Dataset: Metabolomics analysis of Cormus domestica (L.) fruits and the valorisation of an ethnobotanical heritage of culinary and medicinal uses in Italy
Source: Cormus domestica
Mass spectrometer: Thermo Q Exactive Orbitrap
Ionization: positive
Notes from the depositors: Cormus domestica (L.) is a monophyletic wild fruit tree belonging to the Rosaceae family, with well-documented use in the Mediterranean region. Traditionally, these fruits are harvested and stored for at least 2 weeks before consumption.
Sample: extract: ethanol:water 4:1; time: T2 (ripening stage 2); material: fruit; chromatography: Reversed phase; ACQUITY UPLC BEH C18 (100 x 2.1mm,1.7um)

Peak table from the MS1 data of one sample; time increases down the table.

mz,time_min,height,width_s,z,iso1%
369.216,6.32,1.2e6,3,2,56
763.463,6.32,1.1e6,3,1,45
372.214,6.32,5.1e6,3,2,49
213.112,6.33,3.7e6,3,1,13
167.104,6.33,3.2e6,3,-,-
331.254,6.33,1.4e6,3,-,-
235.094,6.33,4.7e6,3,1,11
159.117,6.33,3.9e6,5,1,11
177.127,6.34,3.0e6,6,1,15
230.139,6.34,1.9e6,3,-,-
396.235,6.34,1.7e6,5,2,45
217.120,6.34,1.9e6,5,-,-
325.227,6.37,4.3e6,3,1,25
332.258,6.37,1.2e6,3,-,-
311.146,6.37,2.5e6,4,1,15
115.039,6.37,1.5e6,4,-,-
441.173,6.38,5.4e6,3,1,20
436.217,6.38,3.6e6,3,1,22
281.172,6.38,2.6e6,3,1,12
383.169,6.38,1.0e6,4,-,-
295.151,6.38,6.1e6,3,1,16
233.114,6.38,1.3e6,3,-,-
211.133,6.39,1.3e6,4,-,-
318.227,6.39,1.0e6,3,-,-
127.039,6.39,1.0e7,111,-,-
173.985,6.40,2.0e6,3,-,-
325.162,6.40,1.4e6,13,1,16
337.162,6.40,1.3e6,6,-,-
209.078,6.41,1.7e6,6,-,-
115.039,6.41,1.5e6,2,-,-
281.136,6.42,1.8e6,4,1,15
140.068,6.42,1.1e6,13,-,-
209.114,6.42,3.5e6,4,1,11
213.146,6.42,1.9e6,3,-,-
155.143,6.42,1.3e6,3,-,-
487.214,6.43,1.5e6,6,1,26
115.039,6.43,1.4e6,4,-,-
433.204,6.44,1.1e6,3,-,-
173.985,6.44,2.1e6,3,-,-
329.243,6.44,1.2e6,3,-,-
85.028,6.45,5.2e6,17,-,-
311.146,6.45,2.8e6,3,1,15
293.172,6.45,1.7e6,7,1,16
479.118,6.45,1.1e6,3,1,27
145.049,6.45,7.7e6,18,-,-
158.012,6.45,2.4e6,16,-,-
265.023,6.45,1.9e6,14,-,-
369.188,6.45,1.7e6,12,1,22
165.061,6.45,1.3e6,17,-,-
323.146,6.46,3.1e6,3,1,19
293.136,6.46,3.1e6,5,1,15
339.141,6.46,2.6e6,4,1,19
173.985,6.46,2.1e6,3,-,-
162.991,6.46,1.7e6,217,-,-
128.979,6.46,1.0e6,143,-,-
453.173,6.46,1.8e6,3,1,23
249.146,6.46,1.5e6,4,-,-
301.162,6.47,8.7e6,4,1,14
211.094,6.47,2.5e6,4,-,-
233.117,6.47,1.2e6,3,-,-
203.127,6.47,1.0e6,4,-,-
399.199,6.47,1.0e7,3,1,20
123.080,6.47,5.7e6,4,1,9
215.164,6.47,3.6e6,3,1,15
609.230,6.47,1.3e6,2,1,35
179.143,6.47,1.1e6,3,-,-
518.891,6.48,9.1e6,3,2,59
529.881,6.48,8.5e6,3,2,68
540.872,6.48,3.4e6,3,2,59
394.243,6.48,1.2e6,3,-,-
346.263,6.48,1.1e6,3,3,80
436.217,6.48,1.5e6,3,-,-
227.128,6.49,4.8e6,5,1,13
249.109,6.49,2.6e6,5,1,13
417.173,6.49,2.6e6,3,1,18
441.173,6.49,2.4e6,3,1,25
385.183,6.49,1.2e6,13,-,-
453.343,6.49,8.1e6,3,2,57
395.191,6.49,1.3e6,3,-,-
464.334,6.50,6.0e6,3,2,53
115.039,6.50,1.4e6,2,-,-
153.127,6.50,5.4e6,4,1,10
297.167,6.50,1.2e6,6,-,-
327.141,6.51,1.8e6,4,1,16
283.188,6.51,1.5e6,4,-,-
84.960,6.52,5.4e6,62,-,-
173.985,6.52,2.1e6,2,-,-
129.052,6.53,3.6e6,14,-,-
403.230,6.53,1.9e6,3,1,20
173.985,6.54,2.1e6,4,-,-
90.976,6.55,1.3e6,15,-,-
159.080,6.55,2.3e6,3,1,14
401.214,6.55,2.2e6,4,1,21
346.222,6.56,1.4e6,2,-,-
323.146,6.57,7.4e6,3,1,16
318.191,6.57,2.2e6,3,1,16
307.151,6.57,2.2e6,4,1,17
302.196,6.57,1.3e6,3,-,-
167.107,6.57,1.0e6,18,-,-
295.151,6.57,4.0e6,2,1,15
576.409,6.57,3.7e6,2,1,30
213.146,6.57,2.9e6,2,-,-
241.203,6.57,2.0e6,3,2,30
355.172,6.57,1.9e6,2,-,-
381.188,6.57,1.6e6,8,1,23
267.159,6.57,1.2e6,3,-,-
554.427,6.57,1.2e6,3,-,-
269.136,6.57,1.2e6,13,-,-
215.113,6.58,1.8e6,3,-,-
83.085,6.58,1.5e6,3,-,-
377.221,6.58,1.0e7,2,1,19
255.057,6.58,9.8e6,3,1,8
263.116,6.58,8.3e6,3,1,13
247.063,6.58,4.5e6,3,1,9
259.052,6.58,3.7e6,3,1,10
254.057,6.58,2.9e6,3,-,-
239.177,6.58,2.6e6,2,-,-
361.243,6.58,2.6e6,2,1,22
401.187,6.58,2.5e6,2,1,17
247.139,6.58,2.5e6,3,-,-
393.193,6.58,1.9e6,2,-,-
256.055,6.58,1.2e6,3,-,-
315.251,6.58,1.0e6,2,-,-
278.081,6.59,1.8e6,3,-,-
293.269,6.59,1.7e6,3,-,-
346.180,6.59,1.5e6,2,-,-
287.083,6.59,1.0e6,3,-,-
249.101,6.60,3.2e6,3,-,-
147.138,6.60,2.8e6,2,-,-
317.113,6.60,1.7e6,3,-,-
453.278,6.60,1.1e6,4,-,-
423.257,6.61,2.5e6,4,-,-
427.258,6.61,2.3e6,3,-,-
425.262,6.61,2.2e6,3,2,86
90.619,6.61,1.3e6,3,-,-
809.622,6.61,6.5e6,3,1,41
90.506,6.61,3.0e6,3,-,-
99.199,6.61,3.0e6,3,-,-
90.508,6.61,2.9e6,3,-,-
88.065,6.61,2.4e6,3,-,-
88.064,6.61,2.3e6,3,-,-
397.325,6.61,1.8e6,3,-,-
387.798,6.61,1.8e6,3,2,70
90.617,6.61,1.2e6,4,-,-
88.177,6.61,1.1e6,3,-,-
99.324,6.61,1.0e6,3,-,-
423.760,6.62,8.0e6,3,2,44
153.127,6.62,7.3e6,3,1,10
428.756,6.62,6.9e6,3,2,58
429.756,6.62,4.1e6,3,2,44
830.551,6.62,2.4e6,3,1,47
439.269,6.62,1.6e6,3,2,50
426.771,6.62,1.3e6,3,2,42
441.173,6.62,6.4e6,3,1,22
424.761,6.62,4.8e6,3,-,-
436.217,6.62,4.7e6,3,1,25
419.329,6.62,2.0e6,4,2,60
811.569,6.62,1.6e6,3,2,136
431.783,6.62,1.2e6,3,-,-
430.322,6.63,1.9e6,4,2,51
837.653,6.63,1.9e6,4,1,66
449.768,6.63,1.9e6,4,-,-
143.034,6.63,1.4e6,4,-,-
575.432,6.64,3.5e6,3,2,63
452.776,6.64,2.4e6,5,-,-
115.039,6.64,1.7e6,10,-,-
381.248,6.64,1.4e6,3,-,-
383.957,6.64,1.3e6,3,3,90
209.114,6.64,2.9e6,3,-,-
141.127,6.64,1.5e6,3,-,-
209.153,6.65,4.4e6,3,1,16
299.110,6.65,2.5e6,3,-,-
231.135,6.65,2.4e6,3,-,-
137.132,6.65,1.2e6,4,-,-
353.145,6.65,2.1e6,3,1,27
403.230,6.65,1.9e6,3,1,18
191.143,6.65,1.9e6,3,-,-
169.122,6.65,1.1e6,4,-,-
237.185,6.66,1.4e6,3,-,-
301.162,6.66,9.0e6,3,1,15
509.885,6.66,4.8e6,3,2,57
520.876,6.66,4.0e6,3,2,66
355.172,6.66,2.2e6,3,1,17
586.423,6.66,1.2e6,3,2,52
295.188,6.67,2.4e6,3,1,15
211.094,6.67,1.3e6,5,-,-
207.135,6.68,3.1e6,3,1,11
253.141,6.68,3.1e6,3,1,12
211.130,6.68,2.8e6,3,-,-
269.136,6.68,1.7e6,5,-,-
185.153,6.68,1.5e6,3,-,-
213.148,6.68,1.4e6,4,-,-
197.114,6.68,1.2e6,6,-,-
263.125,6.68,1.0e6,5,-,-
167.143,6.69,1.4e6,3,-,-
115.039,6.70,1.3e6,2,-,-
445.240,6.70,1.1e6,5,-,-
173.985,6.72,2.2e6,7,-,-
117.091,6.72,1.4e6,27,-,-
367.172,6.72,1.1e6,10,-,-
